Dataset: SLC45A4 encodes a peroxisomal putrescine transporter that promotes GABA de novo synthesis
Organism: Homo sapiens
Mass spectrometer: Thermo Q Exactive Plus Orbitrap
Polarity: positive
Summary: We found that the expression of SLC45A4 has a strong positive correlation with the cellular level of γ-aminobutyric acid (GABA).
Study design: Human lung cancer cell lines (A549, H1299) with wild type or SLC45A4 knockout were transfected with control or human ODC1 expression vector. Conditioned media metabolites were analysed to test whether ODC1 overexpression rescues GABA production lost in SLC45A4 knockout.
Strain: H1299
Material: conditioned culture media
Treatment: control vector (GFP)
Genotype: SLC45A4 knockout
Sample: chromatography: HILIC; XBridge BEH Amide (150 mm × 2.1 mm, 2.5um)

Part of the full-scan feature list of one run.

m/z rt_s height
620.885 177 4.8e4
617.887 177 4.5e4
556.886 177 4.3e4
276.003 177 5.5e4
229.987 178 4.8e4
227.992 179 1.1e5
139.018 180 4.4e4
183.010 181 6.2e4
230.248 181 4.2e4
596.938 182 5.4e4
668.823 182 4.8e4
295.158 182 4.6e4
613.943 182 4.5e4
214.988 182 2.0e5
610.932 182 1.5e5
533.885 182 8.6e4
593.904 182 8.5e4
593.938 182 6.7e4
575.914 182 5.5e4
240.028 182 2.3e5
620.886 182 4.6e4
324.275 184 4.3e4
574.912 186 2.0e5
610.932 186 1.5e5
539.883 186 1.0e5
593.905 186 8.2e4
338.108 186 4.3e4
299.110 186 1.3e5
216.940 186 4.2e4
201.073 187 9.5e4
214.943 187 7.4e4
297.936 187 4.7e4
496.304 187 4.5e4
129.077 187 1.4e5
718.022 187 9.1e4
115.062 187 5.1e4
243.064 187 4.7e4
168.961 187 4.5e4
141.066 187 4.2e4
153.091 188 5.9e4
95.025 188 4.2e4
198.062 189 6.9e4
194.010 189 4.8e4
344.207 189 4.7e4
180.873 189 4.4e4
138.030 189 1.8e5
198.011 189 1.8e5
143.057 189 8.2e4
158.056 189 7.9e4
223.046 189 6.4e4
227.960 189 5.3e4
232.066 189 5.1e4
172.097 189 4.8e4
199.073 189 4.6e4
222.113 189 4.3e4
141.041 189 1.9e5
716.025 189 7.4e4
179.057 189 5.5e4
158.067 189 5.0e4
174.957 190 1.2e5
305.157 191 5.3e4
156.984 191 1.3e5
338.050 193 1.6e5
716.062 193 7.9e4
150.113 193 1.3e5
336.053 193 7.8e4
342.044 193 5.4e4
113.054 193 4.9e4
340.047 193 1.2e5
707.076 193 9.9e4
446.054 193 9.3e4
551.062 193 5.6e4
393.051 193 4.7e4
391.054 193 4.3e4
252.171 194 5.0e4
179.041 194 4.4e4
177.044 194 4.3e4
552.061 195 7.0e4
550.064 195 4.2e4
553.059 196 6.9e4
181.134 196 4.4e4
593.906 196 4.4e4
598.914 196 4.3e4
591.938 196 1.4e5
574.912 196 1.2e5
567.941 196 5.4e4
610.932 196 8.7e4
444.057 197 8.4e4
448.051 197 6.1e4
710.071 197 5.8e4
615.942 197 4.3e4
554.058 197 6.0e4
721.055 197 5.4e4
714.065 198 1.2e5
215.983 198 2.1e5
499.057 200 5.9e4
385.278 200 4.2e4
251.041 200 5.3e4
111.067 201 5.2e4
478.860 201 6.4e4
210.080 201 6.2e4
577.913 201 5.1e4
573.912 201 4.4e4
176.953 201 4.8e4
591.938 202 1.8e5
574.912 202 1.6e5
217.980 202 1.1e5
610.932 202 1.1e5
567.942 202 6.9e4
138.066 202 5.1e4
573.936 202 2.1e5
595.934 202 1.8e5
116.046 202 1.3e5
250.057 202 1.1e5
593.905 202 6.4e4
533.885 202 6.1e4
184.035 202 5.5e4
557.914 202 5.5e4
153.077 202 4.4e4
107.071 202 4.3e4
113.035 202 7.7e4
209.987 202 6.6e4
284.295 202 5.2e4
256.264 203 6.2e4
266.175 203 4.2e4
235.118 203 4.7e4
249.073 203 1.7e5
139.062 204 1.0e5
211.984 204 4.9e4
221.900 204 4.8e4
241.095 204 7.9e4
178.072 204 4.9e4
118.061 204 4.8e4
221.078 204 1.7e5
222.062 204 6.3e4
328.212 204 5.8e4
153.091 204 5.4e4
152.057 205 1.1e5
720.020 205 7.5e4
73.029 205 4.5e4
188.128 205 5.6e4
722.017 205 4.8e4
592.940 205 5.5e4
183.051 206 1.3e5
610.932 206 1.2e5
140.046 206 8.8e4
533.885 206 6.2e4
536.886 206 5.6e4
228.196 206 5.6e4
130.061 206 5.2e4
180.873 206 5.1e4
243.064 206 5.0e4
575.914 206 4.6e4
297.217 207 1.1e5
156.102 207 4.6e4
297.936 207 4.3e4
185.129 207 4.2e4
269.090 207 4.3e4
173.129 207 4.3e4
238.165 207 4.2e4
189.074 208 6.8e4
274.201 208 1.2e5
214.943 208 7.2e4
187.058 208 5.3e4
323.197 208 4.9e4
264.061 208 1.1e5
155.076 209 5.3e4
234.170 209 4.9e4
216.940 209 5.4e4
152.071 209 4.6e4
231.084 209 1.3e5
201.073 209 1.0e5
304.285 209 4.8e4
295.158 209 4.5e4
251.844 209 4.4e4
610.932 210 1.3e5
611.944 210 9.4e4
593.905 210 6.7e4
188.071 210 2.1e5
159.092 211 2.0e5
80.949 211 1.8e5
126.066 211 4.3e4
206.101 212 7.6e4
82.946 212 7.0e4
158.013 213 4.5e4
286.126 214 4.6e4
574.912 215 2.2e5
616.941 215 5.5e4
156.102 215 4.7e4
225.196 215 4.5e4
613.943 215 4.4e4
611.944 216 5.3e4
657.944 216 4.2e4
168.138 219 4.2e4
593.904 219 6.5e4
130.098 219 4.6e4
135.115 220 6.2e4
200.201 220 4.2e4
616.942 221 4.5e4
74.061 221 4.5e4
